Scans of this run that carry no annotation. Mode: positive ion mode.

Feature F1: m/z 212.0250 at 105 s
{194.0132: 31, 169.9932: 66, 168.9993: 76, 167.9955: 999, 166.9864: 22, 165.9816: 229, 138.9711: 27, 137.0267: 24, 137.0099: 29, 136.0233: 348, 135.0154: 647, 134.0096: 21, 124.0237: 176, 122.0082: 72, 110.0188: 55, 109.0122: 184, 108.0148: 20, 108.0040: 94, 102.0366: 21, 92.0527: 49, 80.0521: 26}

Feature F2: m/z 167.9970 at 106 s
{167.9968: 63, 140.9870: 73, 137.0266: 38, 137.0094: 150, 136.0218: 416, 135.0186: 999, 134.0097: 63, 124.0219: 195, 117.0767: 42, 111.0084: 46, 110.0236: 169, 109.0127: 358, 108.0015: 115, 106.9965: 80, 97.0160: 37, 93.9800: 34, 93.0580: 76, 92.0531: 149, 91.0485: 56, 84.0100: 72, 77.0406: 100, 65.0415: 150}

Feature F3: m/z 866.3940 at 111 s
{695.2455: 59, 628.2203: 21, 623.1681: 47, 623.1469: 21, 622.1661: 182, 621.4232: 65, 621.3809: 27, 621.1606: 999, 616.2527: 23, 578.2680: 26, 578.1411: 90, 577.1340: 601, 565.9759: 29, 385.0921: 50, 367.0860: 35, 237.0819: 157, 193.1176: 30, 193.0534: 280, 175.0343: 32, 149.0248: 297}

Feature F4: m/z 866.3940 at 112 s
{819.3870: 27, 623.1743: 52, 622.1761: 160, 621.1595: 999, 579.1508: 62, 578.2217: 35, 578.1342: 41, 577.1379: 447, 470.7677: 24, 385.0977: 61, 360.2069: 21, 341.0741: 36, 313.0709: 26, 195.0577: 21, 194.0541: 29, 193.0534: 306, 175.0402: 59, 149.0254: 319}

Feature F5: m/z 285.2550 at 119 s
{198.1558: 42, 171.1623: 126, 170.1568: 999, 156.1470: 150, 111.0473: 41, 110.0597: 29, 101.0822: 26, 100.0785: 32, 88.1140: 80, 83.0501: 71, 82.0680: 60, 71.0905: 55}

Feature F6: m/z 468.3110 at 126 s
{468.3141: 999, 453.3614: 82, 450.3127: 125, 422.3128: 308, 338.2158: 49, 320.2635: 59, 298.1862: 101, 282.1560: 252, 271.1628: 111, 270.1480: 102, 246.1551: 64, 238.1592: 65, 204.0882: 76, 160.1067: 87, 150.1404: 70, 131.0894: 46, 121.0650: 63, 110.1050: 263, 109.1062: 121, 107.0875: 60, 98.0972: 64, 91.0585: 52}

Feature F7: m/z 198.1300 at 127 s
{156.9492: 587, 139.9560: 155, 138.9531: 999, 120.9418: 142, 98.0619: 173, 93.0395: 192, 91.0564: 803, 78.9877: 359, 55.9420: 278}

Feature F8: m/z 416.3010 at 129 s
{220.1805: 129, 219.1772: 999, 204.1532: 28, 203.1440: 260, 133.1039: 22, 119.0855: 29, 91.0567: 50}

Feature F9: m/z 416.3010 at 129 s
{220.1802: 195, 219.1774: 999, 204.1535: 34, 203.1462: 297, 121.1028: 57, 105.0708: 34, 91.0571: 32}

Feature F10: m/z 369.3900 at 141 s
{356.2294: 36, 326.3149: 58, 325.3271: 463, 324.3883: 54, 324.3312: 999, 288.8578: 39, 287.8434: 140, 270.2217: 70, 269.8517: 47, 269.8307: 64, 268.2581: 75, 254.2440: 36, 253.2479: 48, 251.2000: 43, 231.1960: 39, 166.9921: 37, 166.9805: 54, 123.0257: 34, 95.0931: 45, 94.0660: 37, 85.0910: 34, 81.0737: 34}

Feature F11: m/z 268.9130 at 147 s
{257.2859: 291, 219.0741: 417, 198.1340: 999, 192.9819: 480, 177.1402: 303, 172.0936: 493, 170.1019: 329, 169.8829: 367, 169.8704: 303, 167.9877: 607, 167.8758: 379, 167.8642: 367, 145.0962: 278, 141.0713: 480, 135.0480: 341, 132.9084: 278, 125.0946: 417, 109.0463: 278, 107.0835: 278, 96.0526: 341, 88.0423: 417, 81.0712: 405}

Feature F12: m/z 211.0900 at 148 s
{211.0906: 70, 194.0824: 120, 193.0775: 502, 192.0709: 101, 170.0822: 33, 169.0790: 999, 168.0704: 109, 167.0602: 354, 166.0714: 45, 166.0544: 68, 157.1025: 26, 152.0560: 25, 142.0653: 48, 141.0544: 156, 140.0517: 567, 139.0547: 82, 116.0594: 115, 115.0559: 571, 113.0414: 48}

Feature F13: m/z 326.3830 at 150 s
{326.3820: 866, 245.8938: 22, 229.8866: 34, 228.8917: 23, 227.8881: 160, 226.9321: 34, 217.1102: 25, 211.8732: 104, 210.8764: 79, 209.8767: 999, 207.8824: 101, 207.8690: 34, 187.2285: 56, 186.2251: 412, 184.2107: 23, 184.1997: 22, 85.0990: 28, 71.0869: 20}

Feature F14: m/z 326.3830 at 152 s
{326.3806: 598, 283.1336: 30, 228.8827: 36, 227.8883: 250, 225.8920: 26, 211.8803: 51, 210.8793: 66, 210.8635: 72, 209.8764: 999, 207.8775: 34, 198.9366: 25, 187.2264: 28, 186.2236: 401, 184.2092: 60, 174.1406: 49, 120.0796: 23}

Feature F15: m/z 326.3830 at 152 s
{326.3811: 518, 227.8890: 180, 225.8925: 24, 211.8703: 38, 210.8797: 131, 209.8766: 999, 207.8826: 68, 186.2248: 310, 184.2068: 34, 146.9531: 43, 98.9863: 25}

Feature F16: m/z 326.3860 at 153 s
{265.8374: 21, 250.9735: 37, 227.8851: 245, 211.8718: 55, 210.8771: 95, 209.8762: 999, 207.8808: 72, 186.2257: 215, 84.9715: 24}

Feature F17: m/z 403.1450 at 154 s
{374.1010: 432, 373.0951: 999, 358.0615: 58, 355.0895: 97, 346.1036: 62, 330.0674: 57, 329.0725: 67, 327.0931: 149, 315.0459: 64, 314.0799: 54, 302.0750: 46, 284.0681: 48, 283.0717: 53, 258.0525: 73, 227.0788: 84, 225.2192: 52, 220.1754: 41, 184.2111: 53, 183.0311: 245, 163.0805: 60, 145.1033: 48, 105.0727: 98}

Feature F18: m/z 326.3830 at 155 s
{326.3794: 91, 227.8877: 246, 210.8784: 102, 209.8760: 999, 207.8834: 34, 186.2261: 128}

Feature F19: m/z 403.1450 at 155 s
{403.1494: 39, 389.1189: 124, 374.0941: 191, 373.0917: 999, 363.2086: 89, 359.0771: 96, 358.0731: 165, 330.0860: 48, 330.0654: 70, 327.0821: 222, 315.0551: 52, 313.0692: 61, 303.0882: 102, 301.0702: 46, 259.1700: 43, 259.0638: 79, 206.1391: 46, 167.9891: 114, 165.0549: 46, 162.0699: 62, 105.0697: 55, 93.0556: 44}

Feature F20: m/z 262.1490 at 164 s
{262.1480: 310, 248.1243: 37, 247.1224: 307, 246.1153: 999, 232.1002: 119, 206.0864: 41, 205.0760: 28, 203.1319: 119, 202.1254: 41, 188.1074: 32, 187.1013: 92, 186.0929: 115, 173.0857: 27, 147.0722: 22, 146.0982: 24, 146.0654: 34, 145.0910: 24}

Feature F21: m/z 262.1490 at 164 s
{262.1473: 255, 248.1245: 35, 247.1232: 288, 246.1158: 999, 232.1004: 116, 206.0847: 36, 205.0773: 28, 204.1351: 22, 203.1340: 145, 202.1257: 35, 188.1093: 27, 187.1018: 99, 186.0941: 102, 173.0850: 26, 172.0802: 24, 146.0985: 42, 146.0646: 20, 145.0914: 22}

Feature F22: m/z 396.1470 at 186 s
{379.3260: 25, 296.2801: 74, 247.0085: 34, 183.1562: 33, 183.1437: 28, 169.9927: 90, 168.9954: 65, 167.9952: 999, 167.0377: 59, 166.9891: 181, 165.9805: 175, 149.0336: 25, 142.0672: 31, 140.1452: 56, 136.0249: 63, 132.0437: 25, 125.0279: 47, 117.0597: 30, 109.0061: 41, 92.0505: 32, 86.0955: 72, 84.0862: 97}

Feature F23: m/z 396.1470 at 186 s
{318.8567: 37, 245.1557: 20, 237.0505: 34, 222.0347: 100, 183.0013: 32, 176.0832: 28, 169.9984: 39, 168.9940: 204, 167.9955: 999, 166.9885: 319, 165.9830: 82, 158.0743: 21, 151.0811: 21, 135.0173: 37, 132.0522: 22, 123.0285: 22, 110.0251: 22, 100.0405: 21, 84.0825: 195, 81.0738: 43, 70.0707: 43}

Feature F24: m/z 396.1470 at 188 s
{359.8897: 32, 319.8607: 76, 260.2169: 32, 230.2496: 33, 211.8892: 27, 204.0626: 27, 183.1602: 26, 181.0125: 25, 169.9920: 43, 168.9971: 100, 167.9949: 999, 166.9888: 308, 165.9858: 299, 150.0296: 43, 149.0203: 36, 125.1206: 26, 116.0791: 61, 107.0900: 25, 88.0783: 31, 86.0995: 58, 84.0818: 343, 81.0755: 29}

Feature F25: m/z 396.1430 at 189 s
{274.8860: 31, 229.1828: 29, 208.1774: 75, 208.0663: 32, 203.0665: 27, 183.1488: 33, 169.9958: 50, 167.9988: 999, 166.9877: 414, 165.9827: 76, 163.9574: 30, 160.1203: 33, 156.9608: 29, 138.9656: 102, 136.0244: 57, 134.0045: 65, 124.0231: 33, 114.0824: 76, 105.0692: 31, 105.0305: 46, 86.0968: 168, 84.0840: 301}

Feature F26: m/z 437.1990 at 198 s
{437.1983: 999, 397.8435: 33, 393.2087: 33, 338.8172: 36, 310.3246: 36, 303.1258: 276, 281.2772: 40, 259.0958: 34, 258.1265: 63, 255.8410: 103, 182.1522: 113, 119.0566: 45, 117.0741: 36, 110.0769: 40, 109.9779: 34, 107.0095: 52, 100.1169: 46}

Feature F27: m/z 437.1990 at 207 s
{437.2007: 999, 392.1215: 59, 381.3103: 52, 366.2969: 57, 362.7646: 123, 345.8211: 61, 340.9270: 61, 334.1533: 59, 324.0899: 54, 305.0964: 70, 294.2514: 59, 285.0739: 57, 253.1543: 120, 239.1183: 64, 210.1919: 50, 209.9380: 75, 203.0944: 50, 189.1662: 54}

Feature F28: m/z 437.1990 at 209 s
{437.2038: 999, 396.8340: 40, 335.1248: 47, 314.8307: 56, 304.1382: 127, 303.1321: 71, 301.3149: 45, 296.0475: 37, 280.3076: 47, 266.2237: 87, 259.0846: 90, 215.8987: 105, 210.1877: 52, 203.1510: 42, 197.1983: 35, 193.1000: 35, 190.1155: 56, 155.0251: 37, 149.9452: 35, 129.1056: 42, 125.0974: 47, 107.0111: 50}

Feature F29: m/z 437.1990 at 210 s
{437.1942: 999, 428.8690: 23, 380.8311: 24, 379.7276: 58, 376.2246: 28, 304.1247: 33, 303.1169: 57, 285.2012: 24, 283.9822: 29, 218.9224: 51, 210.9638: 25, 177.0761: 23, 173.1268: 29, 151.9494: 37, 128.0743: 23, 116.0551: 29, 103.0587: 28, 96.0482: 25}

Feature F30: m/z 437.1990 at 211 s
{437.1971: 999, 433.9232: 57, 378.8440: 22, 345.8217: 24, 303.1314: 142, 286.0552: 22, 283.9727: 40, 241.2102: 21, 210.9659: 26, 210.9531: 55, 210.8824: 26, 210.2298: 46, 191.1578: 20, 176.0549: 27, 169.0492: 23, 156.0666: 21, 121.1066: 29, 105.9560: 21}

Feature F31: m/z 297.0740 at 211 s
{251.0689: 35, 190.0755: 96, 190.0543: 27, 168.9843: 46, 167.9945: 480, 166.9886: 659, 165.9808: 999, 148.0234: 110, 138.9688: 53, 136.0224: 66, 135.0172: 42, 133.1018: 23, 124.0269: 22, 123.0164: 33, 122.0086: 354, 109.0089: 44, 108.0042: 365, 106.0702: 41, 102.0348: 148, 95.0022: 24, 91.0424: 28, 84.0830: 101}

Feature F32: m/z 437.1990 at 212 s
{437.1977: 999, 418.4102: 50, 392.7405: 35, 386.8455: 34, 345.8203: 30, 336.8626: 26, 288.1220: 26, 277.1832: 30, 259.1096: 36, 231.1061: 30, 224.1884: 45, 212.2422: 42, 210.9526: 28, 179.1486: 33, 160.0901: 30, 159.9959: 26, 158.9511: 55, 132.0834: 29, 107.0841: 27, 98.9892: 36, 78.0486: 28, 64.9429: 26}

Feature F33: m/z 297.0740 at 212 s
{191.0747: 33, 190.0706: 142, 168.9826: 54, 167.9969: 539, 166.9871: 499, 165.9814: 999, 149.0332: 55, 148.0244: 101, 139.9782: 27, 138.9710: 68, 136.0241: 112, 135.0160: 54, 124.0261: 23, 123.0179: 87, 122.0078: 399, 109.0115: 89, 108.0062: 418, 103.0442: 31, 102.0359: 145, 90.0377: 36, 84.0816: 24, 70.0686: 50}

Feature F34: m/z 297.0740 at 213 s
{190.0683: 86, 169.9914: 22, 168.9867: 56, 167.9945: 509, 166.9872: 504, 165.9809: 999, 148.0307: 61, 147.1212: 24, 138.9681: 67, 136.0254: 59, 135.0170: 45, 134.0044: 30, 133.0003: 27, 124.0225: 36, 123.0136: 33, 122.0092: 243, 109.0116: 54, 108.0049: 199, 102.0373: 80, 94.9981: 27, 84.0828: 31, 70.0701: 38}

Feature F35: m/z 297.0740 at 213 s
{190.0720: 158, 175.0436: 45, 168.9979: 44, 168.9826: 33, 167.9956: 471, 167.9745: 29, 166.9880: 456, 165.9812: 999, 148.0261: 74, 138.9699: 104, 136.0231: 76, 135.0163: 56, 124.0260: 63, 123.0130: 94, 122.0098: 244, 111.0017: 29, 109.0109: 77, 108.0052: 315, 102.0356: 107, 84.0821: 61, 81.9884: 29, 70.0665: 37}

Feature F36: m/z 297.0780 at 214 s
{190.0704: 183, 169.0012: 75, 168.9871: 39, 167.9957: 483, 167.0566: 33, 166.9880: 659, 166.0625: 44, 165.9801: 999, 148.0883: 30, 148.0246: 63, 138.9683: 83, 136.0247: 102, 133.0042: 36, 124.0080: 29, 123.0145: 30, 122.0074: 309, 109.0121: 65, 108.0043: 399, 102.0371: 177, 90.0354: 46, 84.0839: 69, 70.0684: 53}

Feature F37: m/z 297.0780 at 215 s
{200.9292: 37, 190.0713: 146, 175.0451: 48, 169.9944: 69, 169.0064: 32, 168.9930: 48, 167.9946: 534, 166.9869: 421, 166.9646: 49, 165.9805: 999, 148.0229: 101, 138.9672: 49, 136.0245: 46, 135.0152: 92, 123.0178: 32, 122.0066: 234, 109.0113: 58, 108.0060: 399, 102.0351: 151, 92.0537: 44, 91.0458: 61, 84.0811: 44}

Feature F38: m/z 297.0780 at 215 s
{251.0709: 55, 210.1421: 31, 190.0700: 142, 175.0444: 48, 174.0446: 36, 168.9967: 62, 168.9835: 40, 167.9945: 328, 167.9776: 60, 167.0715: 49, 167.0016: 85, 166.9865: 446, 165.9797: 999, 138.9711: 60, 136.0213: 77, 135.0180: 73, 133.0027: 41, 124.0082: 60, 122.0085: 196, 108.0057: 117, 104.0457: 45, 102.0375: 145}

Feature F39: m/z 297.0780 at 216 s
{190.0701: 331, 175.0398: 60, 169.9796: 155, 167.9994: 217, 167.9742: 99, 166.9862: 472, 165.9825: 966, 148.0287: 277, 148.0125: 132, 138.9671: 95, 136.0249: 124, 132.9993: 230, 130.0753: 79, 124.0249: 99, 122.0085: 836, 121.0515: 83, 119.0938: 62, 110.0039: 60, 108.0050: 999, 102.0371: 288, 95.9970: 81, 76.0153: 68}

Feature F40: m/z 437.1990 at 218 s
{437.1976: 999, 419.3176: 34, 404.4753: 27, 378.8344: 23, 377.2946: 25, 365.2027: 25, 346.2390: 28, 304.1330: 53, 303.1402: 86, 303.1274: 71, 303.1141: 165, 144.0746: 24, 135.0333: 22, 135.0053: 34, 122.1083: 22, 116.0553: 28, 111.1222: 24, 108.0955: 20, 108.0596: 20, 107.0988: 62, 100.1149: 23, 95.0527: 21}

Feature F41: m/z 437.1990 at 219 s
{437.1960: 999, 390.3613: 8, 378.8435: 8, 342.8196: 10, 303.1218: 72, 296.8660: 9, 289.2399: 44, 288.2907: 11, 275.0809: 7, 260.0827: 10, 259.1895: 8, 253.7335: 16, 251.0878: 9, 229.0663: 9, 199.0978: 8, 198.1299: 9, 178.0639: 19, 164.0659: 7, 127.0436: 10}

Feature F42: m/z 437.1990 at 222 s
{437.1981: 999, 377.1730: 28, 362.2048: 47, 357.8165: 29, 321.3283: 29, 303.1224: 173, 260.1183: 21, 255.9308: 23, 255.2468: 19, 222.9905: 19, 205.9623: 27, 192.1522: 24, 171.1810: 19, 146.0931: 25, 122.9753: 24}

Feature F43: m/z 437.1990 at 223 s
{437.2015: 999, 407.1864: 126, 396.8473: 37, 366.3060: 37, 340.0806: 39, 338.8559: 40, 331.2677: 42, 314.8539: 53, 303.1256: 53, 280.2668: 39, 278.9226: 56, 210.2039: 40, 199.0631: 63, 185.0981: 87, 180.1467: 53, 146.0808: 35, 112.0768: 43, 111.8534: 103, 98.0622: 45, 84.0808: 35, 68.0567: 61}

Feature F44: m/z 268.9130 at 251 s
{216.1803: 76, 215.1692: 255, 214.1641: 368, 200.1436: 999, 199.1404: 670, 198.1314: 575, 197.1340: 86, 185.1235: 128, 184.1107: 438, 178.0740: 69, 174.1214: 139, 172.1082: 150, 158.0978: 130, 155.0834: 134, 148.0923: 100, 144.0827: 109, 143.0756: 167, 133.1098: 63, 131.0737: 98, 130.0713: 70, 81.0799: 65, 79.0578: 70}

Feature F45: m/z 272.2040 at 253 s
{215.1683: 507, 214.1632: 747, 200.1449: 883, 199.1381: 819, 198.1306: 999, 197.1385: 168, 186.1317: 135, 185.1253: 340, 184.1151: 798, 174.1298: 340, 173.1246: 140, 172.1139: 230, 171.1065: 329, 170.0990: 210, 158.1014: 660, 157.0907: 214, 156.0852: 136, 144.0831: 237, 143.0745: 260, 132.0828: 111, 130.0680: 166, 116.0595: 127}

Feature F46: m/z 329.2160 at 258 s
{272.1211: 43, 229.8865: 267, 227.8803: 346, 214.1859: 84, 211.8673: 130, 210.8764: 411, 209.8772: 999, 207.0332: 69, 207.0177: 41, 203.0809: 122, 194.8701: 52, 182.9178: 50, 152.0957: 46, 121.0717: 40, 116.0603: 43, 109.1043: 40, 104.0571: 43, 104.0447: 52, 102.0890: 119, 92.0486: 41, 88.0234: 89, 85.0991: 41}

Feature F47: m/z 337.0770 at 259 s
{295.3118: 69, 292.8354: 69, 282.0555: 103, 281.0673: 298, 281.0493: 70, 276.9017: 107, 267.0024: 71, 266.0192: 103, 265.1215: 77, 265.0385: 78, 265.0289: 113, 265.0145: 146, 260.8814: 75, 259.8926: 121, 258.8958: 172, 248.9901: 999, 240.8754: 69, 194.9080: 77, 192.0075: 63, 191.0005: 109, 91.0550: 67, 73.0472: 142}

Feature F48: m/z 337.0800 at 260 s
{283.0446: 117, 282.0641: 113, 282.0464: 69, 281.0504: 966, 277.9033: 120, 267.0319: 73, 266.0333: 123, 265.0226: 999, 259.8994: 93, 258.9044: 115, 255.8902: 131, 249.9885: 208, 248.9938: 698, 244.1945: 77, 240.8905: 155, 232.0879: 86, 212.2395: 66, 210.8987: 120, 208.0336: 73, 207.0367: 235, 205.0170: 104, 192.0070: 102}

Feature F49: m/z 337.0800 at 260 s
{281.0497: 999, 278.8905: 149, 267.0279: 160, 265.0257: 628, 260.8974: 162, 259.9040: 63, 258.8978: 58, 252.9643: 65, 251.0042: 165, 250.9798: 104, 249.9875: 106, 248.9894: 490, 220.8881: 91, 208.0399: 150, 207.0377: 186, 203.1791: 58, 191.0016: 110, 188.1538: 58, 163.9768: 71, 151.9748: 87, 133.1033: 59, 73.0502: 95}

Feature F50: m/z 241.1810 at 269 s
{212.0466: 90, 201.2078: 57, 200.2353: 152, 200.2030: 999, 198.0666: 67, 150.0799: 62, 142.0882: 57, 136.0707: 60, 131.0335: 60, 130.0714: 95, 114.9624: 122, 111.0734: 67, 103.0916: 67, 102.0985: 271, 98.0628: 60, 95.0880: 55, 88.0819: 72, 88.0757: 210, 88.0696: 62, 80.0676: 55, 79.0569: 82, 74.0616: 209}

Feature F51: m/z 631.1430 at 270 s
{631.1395: 72, 594.7429: 99, 514.3736: 77, 430.1224: 61, 429.1225: 279, 399.2470: 127, 386.0910: 99, 385.0688: 101, 359.0896: 72, 355.0861: 55, 343.2240: 246, 341.0542: 123, 329.6523: 94, 313.0738: 55, 238.0871: 59, 237.0811: 536, 219.0675: 97, 208.0731: 169, 207.0669: 999, 193.0638: 101, 163.0417: 228, 149.0322: 72}

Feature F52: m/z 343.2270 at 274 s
{343.2281: 999, 286.8931: 47, 276.9099: 62, 270.1026: 56, 258.9036: 118, 239.1074: 64, 215.0838: 49, 202.0473: 58, 145.1046: 62, 133.0629: 49, 132.0966: 71, 121.0361: 52, 105.0680: 47, 95.0487: 54, 83.0462: 58}

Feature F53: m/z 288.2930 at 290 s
{250.1990: 125, 249.1868: 999, 246.8549: 40, 245.7889: 45, 243.1356: 54, 234.1615: 107, 233.1567: 788, 219.1454: 151, 217.1249: 210, 203.1107: 521, 191.1141: 99, 187.0822: 39, 175.9970: 45, 175.0789: 67, 173.0948: 72, 164.0903: 39, 137.0246: 39, 121.1036: 160, 119.0486: 45, 106.0871: 191, 88.0775: 120, 81.0752: 41}

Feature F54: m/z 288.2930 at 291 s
{288.2960: 24, 270.2805: 32, 250.1851: 93, 249.1875: 999, 234.1575: 98, 233.1565: 841, 229.1174: 24, 219.1415: 125, 217.1238: 106, 203.1523: 37, 203.1087: 354, 191.1077: 30, 177.0935: 43, 176.0787: 24, 175.1171: 24, 175.0722: 156, 162.0679: 24, 159.0818: 38, 149.0623: 31, 139.9475: 27, 133.1093: 22, 106.0891: 39}

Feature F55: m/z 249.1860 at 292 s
{249.1890: 248, 234.1751: 154, 233.1558: 999, 219.1417: 247, 217.1242: 264, 204.1100: 130, 203.1111: 781, 192.1148: 94, 191.1189: 98, 191.1072: 195, 176.0842: 163, 175.0801: 163, 167.9210: 197, 150.9153: 82, 149.9080: 281, 147.0806: 161, 141.0637: 151, 133.0663: 130, 132.9057: 238, 119.0887: 103, 116.0668: 84, 91.0583: 175}

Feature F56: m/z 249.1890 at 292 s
{249.1879: 761, 234.1607: 352, 233.1568: 904, 219.1410: 415, 217.1216: 335, 204.1130: 136, 203.1101: 999, 202.0673: 175, 191.1092: 310, 189.0891: 123, 177.0978: 158, 175.0769: 296, 150.9177: 96, 150.0728: 148, 149.9106: 414, 147.0810: 107, 145.0672: 125, 133.0680: 180, 131.0457: 165, 122.9408: 183, 121.0662: 161, 105.0739: 107}

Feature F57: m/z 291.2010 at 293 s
{250.1934: 108, 249.1886: 999, 234.1593: 101, 233.1579: 657, 219.1395: 74, 217.1618: 23, 217.1250: 83, 204.1071: 24, 203.1102: 216, 191.1094: 84, 175.0780: 70}

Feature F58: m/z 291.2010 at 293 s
{250.1917: 126, 249.1888: 999, 234.1612: 62, 233.1568: 655, 219.1407: 103, 218.1296: 25, 217.1242: 131, 204.1155: 33, 203.1100: 236, 191.1096: 51, 177.0931: 21, 175.0774: 46, 173.0957: 23}

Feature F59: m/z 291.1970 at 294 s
{250.1907: 133, 249.1885: 999, 234.1619: 87, 233.1566: 640, 219.1389: 91, 218.1302: 23, 217.1224: 106, 203.1100: 195, 191.1096: 69, 175.0761: 48, 133.0676: 27, 105.0723: 22}

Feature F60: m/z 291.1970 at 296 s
{250.1905: 132, 249.1884: 999, 234.1634: 41, 233.1567: 580, 219.1399: 144, 217.1590: 27, 217.1218: 78, 203.1089: 277, 191.1102: 42, 175.0783: 65, 161.1032: 25, 133.0673: 21}

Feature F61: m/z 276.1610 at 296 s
{276.1637: 548, 261.1440: 372, 260.1290: 999, 246.1198: 219, 203.1311: 475, 202.1295: 313, 187.0999: 120, 186.0968: 425, 177.8974: 65, 174.0890: 73, 173.0597: 63, 172.0802: 62, 167.9149: 94, 160.0549: 48, 151.9246: 89, 150.9183: 78, 149.9131: 201, 149.9007: 257, 146.0641: 97, 133.9144: 603, 132.9068: 519, 105.9530: 68}

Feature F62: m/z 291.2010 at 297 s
{280.8609: 28, 262.1687: 26, 260.1336: 75, 250.1873: 78, 249.1900: 999, 234.1589: 74, 233.1556: 795, 231.1682: 22, 222.1074: 71, 220.1396: 113, 217.1652: 76, 217.1261: 196, 209.8828: 27, 208.8869: 22, 203.1118: 306, 192.1118: 50, 177.0956: 42, 176.0799: 84, 161.0621: 23, 158.0816: 52, 135.1229: 23, 129.0687: 102}

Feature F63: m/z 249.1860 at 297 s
{233.1538: 148, 222.1193: 93, 219.1428: 93, 217.1325: 59, 204.1120: 57, 204.0636: 74, 192.0808: 165, 190.9425: 59, 187.9687: 171, 179.0898: 57, 167.9128: 53, 166.9987: 51, 150.9144: 298, 149.9103: 999, 143.0891: 82, 135.1195: 120, 132.9109: 120, 132.9034: 75, 124.9956: 57, 122.9548: 106, 119.0928: 51, 105.1195: 70}

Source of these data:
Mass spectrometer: Xevo G2 Q-Tof
Study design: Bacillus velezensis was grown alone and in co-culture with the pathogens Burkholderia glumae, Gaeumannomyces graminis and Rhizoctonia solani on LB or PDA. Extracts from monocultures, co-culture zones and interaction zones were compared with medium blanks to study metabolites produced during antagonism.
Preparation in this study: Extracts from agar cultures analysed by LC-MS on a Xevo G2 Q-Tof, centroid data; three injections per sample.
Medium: LB
Run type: medium control
Project: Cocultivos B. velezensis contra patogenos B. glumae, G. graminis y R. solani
